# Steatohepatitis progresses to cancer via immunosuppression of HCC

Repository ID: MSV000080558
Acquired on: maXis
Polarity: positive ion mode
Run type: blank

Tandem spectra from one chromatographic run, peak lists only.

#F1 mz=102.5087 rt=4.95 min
mass	79.016	79.056	79.971	84.043	88.023	89.024	90.999	97.028
int	592	181	82	95	999	132	86	654

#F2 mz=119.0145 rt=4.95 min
mass	76.037	89.966	90.935	96.010	98.945	106.005	106.021	107.975	108.013	112.955	112.979	116.008	119.014
int	185	395	296	617	370	321	493	234	296	321	259	456	999

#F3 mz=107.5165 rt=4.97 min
mass	93.017	95.008	97.968
int	845	999	807

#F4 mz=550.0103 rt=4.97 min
mass	115.960	133.969	247.931	250.911	399.000	454.933	455.506	487.279	525.993	526.990	527.500	528.000	538.506	539.506
int	171	154	162	114	127	167	103	105	178	999	349	178	182	114

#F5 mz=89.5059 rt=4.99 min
mass	77.997	87.003
int	97	999

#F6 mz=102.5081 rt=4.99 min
mass	79.016	82.884	84.946	84.959	88.022	92.000	97.029	100.005
int	399	75	84	91	999	136	256	110

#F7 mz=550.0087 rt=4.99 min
mass	95.010	115.958	131.975	133.970	151.977	245.937	247.940	268.922	374.934	526.000	526.991	527.502	527.992	538.498
int	73	225	62	180	92	46	64	45	55	87	999	164	59	81

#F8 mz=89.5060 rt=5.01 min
mass	77.998	86.005	87.003
int	63	81	999

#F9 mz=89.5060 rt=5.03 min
mass	77.997	86.006	87.003
int	80	93	999

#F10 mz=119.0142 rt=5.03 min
mass	94.949	98.011	100.069	101.021	108.011	108.944	115.959	116.974	117.014	119.012
int	272	359	252	233	369	175	291	301	330	999

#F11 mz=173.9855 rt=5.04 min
mass	92.902	104.009	131.932	133.928	139.112	142.952	149.941	150.014	150.966	151.015	153.000	155.977	164.984	173.987
int	261	261	479	190	166	129	683	415	248	177	133	333	211	999

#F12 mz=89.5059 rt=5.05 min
mass	77.997	86.005	87.003
int	157	118	999

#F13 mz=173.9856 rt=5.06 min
mass	111.986	129.993	131.928	132.959	149.941	150.015	150.974	151.936	153.072	155.972	157.125	167.951	168.030	173.986
int	92	97	382	267	229	302	269	137	89	999	108	167	92	832

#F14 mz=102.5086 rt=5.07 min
mass	74.930	79.014	84.960	88.022	97.027	100.027
int	78	220	58	999	671	71

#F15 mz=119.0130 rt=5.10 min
mass	76.036	90.900	90.945	96.941	98.946	99.948	104.936	107.012	108.015	108.914	114.949	116.006	116.026
int	378	227	500	409	242	469	242	333	999	363	363	424	484

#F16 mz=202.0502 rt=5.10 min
mass	87.028	115.972	116.975	149.010	155.971	159.968	160.961	174.976	175.991	177.956	177.981	178.002	178.973	202.047
int	147	203	195	155	171	290	279	283	147	187	593	203	426	999

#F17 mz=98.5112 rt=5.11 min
mass	77.998	86.007	87.002	90.946	95.010	96.008
int	148	63	999	56	43	983

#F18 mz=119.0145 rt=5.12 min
mass	90.935	91.021	94.940	98.949	106.023	107.943	108.017	110.911	111.967	112.951	113.960	119.013
int	476	415	830	492	369	692	999	446	231	338	261	753

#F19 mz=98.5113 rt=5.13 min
mass	77.999	86.005	87.003	95.011	96.009
int	96	96	999	46	987

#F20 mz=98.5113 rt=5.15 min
mass	77.998	86.004	87.003	88.006	96.009
int	143	89	999	56	901

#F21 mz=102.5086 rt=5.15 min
mass	79.016	88.021	97.027	100.005
int	268	999	670	186

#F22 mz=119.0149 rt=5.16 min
mass	76.931	90.902	107.943	108.015	108.912	112.982	113.962	116.972	117.016	117.048	119.015
int	296	338	155	999	239	282	282	268	901	408	394

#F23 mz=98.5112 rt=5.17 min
mass	77.998	86.006	87.003	90.947	95.010	96.008
int	118	59	999	47	91	924

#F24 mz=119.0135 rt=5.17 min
mass	76.932	77.946	94.939	96.024	96.936	98.950	108.010	108.903	111.934	119.015
int	338	169	310	169	239	479	957	267	239	999

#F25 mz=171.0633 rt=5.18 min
mass	78.996	130.006	131.848	131.931	134.993	143.971	147.991	148.017	148.040	149.939	150.013	153.091	166.011	171.063
int	129	230	94	205	94	111	101	345	101	125	97	97	129	999

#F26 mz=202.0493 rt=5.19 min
mass	74.954	115.979	116.976	131.973	134.979	155.978	169.939	177.983	178.113	178.973	179.974	195.972	196.991	202.051
int	147	661	404	143	162	205	143	438	143	566	200	171	152	999

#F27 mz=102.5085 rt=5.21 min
mass	79.018	82.981	88.022	90.999	97.026
int	270	68	999	98	231

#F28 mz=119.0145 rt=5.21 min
mass	80.939	99.034	104.017	107.942	108.958	116.019	117.034
int	811	967	781	999	655	906	781

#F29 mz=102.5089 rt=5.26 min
mass	74.976	79.016	85.065	88.023	91.000	97.027
int	151	590	57	999	114	778

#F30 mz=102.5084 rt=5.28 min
mass	79.015	79.071	87.994	88.022	90.000	91.003	92.000	97.027	99.888	100.006
int	333	94	73	999	83	118	111	721	55	118

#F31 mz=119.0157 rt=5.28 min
mass	76.933	87.045	94.941	99.027	107.017	108.015	112.978	113.966
int	581	417	507	477	238	999	238	507

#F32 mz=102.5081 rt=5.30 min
mass	79.018	88.022	91.029	97.028	99.005	100.006	100.031
int	245	999	74	308	56	103	112

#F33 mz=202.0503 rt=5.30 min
mass	87.031	113.946	115.980	116.973	117.976	156.980	159.971	160.997	162.974	177.007	177.959	177.981	178.971	195.960
int	219	158	158	324	131	140	561	197	136	228	315	999	272	180

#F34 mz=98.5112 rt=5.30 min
mass	77.997	86.006	87.003	95.008	96.007
int	181	118	999	64	884

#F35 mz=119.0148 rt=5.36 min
mass	85.003	85.944	94.947	96.008	97.016	101.002	106.023	108.013	108.037	109.017	113.962	115.964	116.012	117.014
int	468	468	453	422	453	578	609	999	500	906	890	422	468	562

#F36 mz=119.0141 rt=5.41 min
mass	76.932	94.944	96.008	97.013	98.953	101.059	108.015	108.958	113.963	116.016	117.014
int	193	570	312	494	236	290	999	215	183	709	226

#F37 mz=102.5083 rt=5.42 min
mass	79.017	88.022	89.017	92.944	97.027	98.028	99.983	100.004	100.032
int	573	999	104	127	538	123	42	85	188

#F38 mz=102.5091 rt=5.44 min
mass	79.017	85.036	88.024	97.027	99.956
int	379	82	999	228	41

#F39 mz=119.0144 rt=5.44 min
mass	96.005	96.018	96.936	97.027	97.951	98.951	108.020	112.977	117.012
int	607	509	450	744	490	627	999	490	333

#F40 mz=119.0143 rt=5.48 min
mass	95.940	98.949	100.076	101.099	103.014	107.946	112.983	113.962	115.961	119.012
int	588	372	353	372	568	274	431	470	353	999

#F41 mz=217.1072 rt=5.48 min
mass	99.044	102.055	131.971	149.972	155.032	155.973	163.040	164.984	173.983	192.010	192.980	194.118	201.019	217.104
int	88	100	57	74	80	77	74	80	151	85	228	74	68	999

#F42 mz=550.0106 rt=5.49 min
mass	115.958	133.971	175.983	217.042	222.998	247.935	443.008	471.136	493.095	526.028	526.993	527.495	537.029	538.504
int	349	217	64	69	66	242	66	66	71	71	999	304	67	126

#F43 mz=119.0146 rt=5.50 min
mass	90.901	107.941	108.015	113.022	119.014
int	262	262	999	297	238

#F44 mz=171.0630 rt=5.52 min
mass	108.912	111.077	115.962	130.008	142.976	144.003	149.005	149.940	150.014	155.143	155.975	159.053	167.953	171.064
int	124	86	86	197	80	104	173	315	97	80	114	83	86	999

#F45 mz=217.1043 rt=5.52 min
mass	98.974	133.924	150.950	151.936	155.974	157.087	157.910	173.978	174.955	175.995	191.995	201.147	213.004	217.105
int	95	116	102	122	112	92	95	190	211	92	109	99	119	999

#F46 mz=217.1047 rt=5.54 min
mass	111.984	132.955	133.925	151.936	173.988	174.953	174.982	177.005	183.875	185.986	188.004	191.994	193.005	217.106
int	208	194	115	201	208	162	140	101	93	93	104	108	122	999

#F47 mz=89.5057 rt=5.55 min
mass	77.998	87.003
int	47	999

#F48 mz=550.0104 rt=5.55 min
mass	115.956	133.968	151.982	246.920	247.929	315.140	428.988	525.993	526.490	526.996	527.242	527.501	538.495	538.998
int	199	191	236	135	121	135	95	157	138	999	107	253	160	160

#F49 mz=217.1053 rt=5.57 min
mass	111.985	132.958	133.931	142.954	150.017	151.936	152.970	154.991	155.971	173.987	183.960	193.003	200.175	217.104
int	323	121	121	145	125	125	121	135	179	473	179	193	179	999

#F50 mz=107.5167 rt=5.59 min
mass	80.941	86.005	87.010	93.019	95.004	97.952	97.966	98.949
int	400	999	542	485	371	285	300	243

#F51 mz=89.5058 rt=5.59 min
mass	77.998	86.006	87.003
int	112	98	999

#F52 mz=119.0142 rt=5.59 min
mass	78.930	96.032	104.935	107.922	108.010	112.977	113.964	119.011
int	184	342	355	355	868	552	315	999

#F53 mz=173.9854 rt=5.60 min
mass	87.045	114.033	122.019	131.929	133.924	149.938	149.969	150.010	150.970	151.934	155.976	156.990	168.027	173.983
int	159	126	214	999	172	671	147	311	193	302	483	134	143	613

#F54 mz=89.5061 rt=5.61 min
mass	77.998	86.004	87.003
int	53	47	999

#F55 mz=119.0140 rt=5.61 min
mass	76.931	90.947	108.958	113.964
int	439	379	459	999

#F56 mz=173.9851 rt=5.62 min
mass	111.984	125.964	129.060	131.929	132.962	133.924	149.938	150.014	150.968	151.937	155.973	157.120	160.988	173.986
int	173	358	164	658	223	485	598	965	253	228	658	232	249	999

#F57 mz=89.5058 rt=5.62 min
mass	77.998	86.006	87.003
int	50	120	999

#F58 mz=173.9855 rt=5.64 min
mass	90.901	111.985	116.068	131.930	132.957	133.927	149.941	150.015	150.968	151.935	155.972	157.126	167.955	173.988
int	131	177	123	519	488	296	576	657	273	250	380	157	146	999

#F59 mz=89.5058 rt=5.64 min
mass	77.996	86.006	87.003
int	94	106	999

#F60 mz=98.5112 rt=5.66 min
mass	77.997	86.006	87.004	95.012	96.009
int	53	94	999	57	792

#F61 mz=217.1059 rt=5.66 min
mass	132.966	150.961	151.934	169.950	173.983	174.975	177.006	184.963	192.990	194.946	195.005	208.980	210.976	217.106
int	118	123	120	123	200	100	141	91	141	97	150	126	103	999

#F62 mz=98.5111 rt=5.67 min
mass	77.998	86.006	87.003	90.946	95.011	96.009
int	151	61	999	56	59	872

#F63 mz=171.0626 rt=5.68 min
mass	83.084	113.962	126.130	130.009	131.930	132.000	148.018	148.979	149.004	149.936	152.072	160.016	160.068	171.062
int	170	298	119	217	225	187	753	319	463	302	140	145	149	999

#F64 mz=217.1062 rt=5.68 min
mass	122.018	132.958	133.928	148.975	151.937	155.973	162.126	169.938	173.991	174.112	174.987	185.053	202.991	217.106
int	87	247	115	94	195	90	115	90	167	111	115	97	97	999

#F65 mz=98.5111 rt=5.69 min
mass	77.997	86.006	87.003	96.008
int	135	61	999	697

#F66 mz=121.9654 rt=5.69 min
mass	79.940	99.946	111.019	111.969	113.961	121.965
int	46	22	57	60	134	999

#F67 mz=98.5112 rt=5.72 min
mass	77.998	86.006	87.003	90.948	96.008
int	65	68	999	53	667

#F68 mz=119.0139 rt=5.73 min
mass	79.017	98.945	108.016	111.965	111.985	117.042	119.014
int	627	333	999	509	490	588	646

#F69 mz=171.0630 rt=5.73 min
mass	109.967	130.009	130.063	131.933	145.064	147.948	148.011	153.953	154.935	158.972	163.967	165.008	167.990	171.061
int	125	366	200	125	129	183	112	137	108	96	150	125	166	999

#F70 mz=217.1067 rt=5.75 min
mass	87.983	111.979	113.962	129.978	131.971	132.959	138.980	151.939	153.937	155.975	174.958	191.995	192.992	217.106
int	110	89	181	89	92	142	96	198	163	383	230	149	96	999

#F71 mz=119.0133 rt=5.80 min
mass	90.902	94.009	98.947	105.011	106.028	109.004	113.966	114.025	116.016	119.015
int	266	266	657	240	329	481	620	531	202	999

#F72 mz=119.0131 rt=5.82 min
mass	76.932	77.931	90.903	91.019	97.013	98.951	99.002	100.109	105.012	108.018	113.034	113.958
int	853	354	458	562	603	520	520	541	957	978	770	999

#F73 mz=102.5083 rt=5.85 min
mass	79.018	88.022	89.966	90.999	93.014	97.028	99.002	100.032
int	460	999	112	105	80	859	93	99

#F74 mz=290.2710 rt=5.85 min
mass	117.067	122.079	163.951	173.953	206.950	225.971	242.246	243.257	266.918	268.970	273.135	275.265	276.893	290.273
int	77	130	74	82	77	77	413	94	162	94	82	97	74	999

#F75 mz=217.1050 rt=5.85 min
mass	97.062	130.992	132.958	133.929	135.921	150.968	151.940	155.975	173.983	175.959	192.990	194.970	197.117	217.106
int	115	183	187	336	115	634	163	221	159	154	187	173	154	999

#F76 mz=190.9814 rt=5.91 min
mass	105.963	106.965	121.965	123.965	144.982	148.988	149.954	150.932	159.938	164.012	166.981	167.933	167.962	169.961
int	450	107	119	72	82	134	870	104	97	75	75	75	999	239

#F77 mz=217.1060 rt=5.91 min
mass	83.030	84.955	131.973	132.959	133.925	148.021	151.940	151.978	153.933	169.954	174.957	176.985	194.001	217.107
int	81	87	72	125	290	72	143	87	81	109	180	81	96	999

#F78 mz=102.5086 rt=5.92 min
mass	79.017	80.992	88.022	91.004	94.002	97.029	100.038
int	293	113	999	109	85	420	53

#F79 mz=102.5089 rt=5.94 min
mass	79.017	85.028	88.021	97.028	101.002
int	619	85	999	323	158

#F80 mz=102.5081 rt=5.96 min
mass	79.017	88.023	90.041	91.003	97.028	100.004	100.028
int	528	787	65	121	999	125	260

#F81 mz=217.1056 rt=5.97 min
mass	132.968	133.931	145.085	145.965	150.984	151.939	152.053	152.935	160.938	173.984	174.960	207.139	212.984	217.105
int	150	71	89	78	132	228	75	71	86	111	189	103	82	999

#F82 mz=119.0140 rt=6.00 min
mass	97.014	97.952	98.950	99.947	100.075	108.015	108.948	111.967	112.976	116.026
int	936	562	687	874	967	999	718	780	936	936

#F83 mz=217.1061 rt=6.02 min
mass	129.959	133.064	133.927	140.996	145.009	148.955	151.935	155.983	168.984	174.984	195.104	201.154	214.096	217.106
int	136	77	180	88	91	94	280	168	82	209	91	127	80	999

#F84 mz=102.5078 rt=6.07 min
mass	79.018	88.022	88.106	89.999	90.998	96.992	97.006	97.028	99.002	100.003	100.033
int	361	999	60	92	117	57	71	142	177	74	96

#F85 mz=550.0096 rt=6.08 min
mass	115.960	133.971	151.981	185.951	232.898	478.126	524.953	525.999	526.994	527.493	527.997	536.991	538.499	540.010
int	102	100	76	42	48	42	53	60	999	194	49	83	137	59

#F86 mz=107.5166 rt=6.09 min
mass	80.989	86.009	88.908	88.947	93.023
int	377	999	434	264	679

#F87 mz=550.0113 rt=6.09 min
mass	115.960	197.013	247.942	327.858	346.346	473.897	525.992	526.992	527.498	528.169	528.210	537.999	538.502	539.011
int	155	91	142	64	64	79	153	999	327	68	79	66	206	68

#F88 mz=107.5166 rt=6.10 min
mass	74.941	86.004	88.979	90.907	96.010	97.951	98.950	106.014
int	594	648	486	594	999	378	513	891

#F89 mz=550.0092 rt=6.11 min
mass	115.960	149.950	247.936	321.933	382.998	432.905	436.935	495.050	498.039	525.995	526.991	527.498	528.004	538.513
int	400	85	131	83	79	75	75	79	79	75	999	413	115	111

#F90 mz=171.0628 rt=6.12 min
mass	107.965	130.007	132.007	139.018	147.992	148.019	148.957	148.978	150.017	150.972	158.970	161.047	167.975	171.064
int	153	251	137	137	110	548	114	172	231	98	102	157	102	999

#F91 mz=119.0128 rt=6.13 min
mass	93.954	108.015	112.953	114.021	116.020
int	409	999	318	613	568
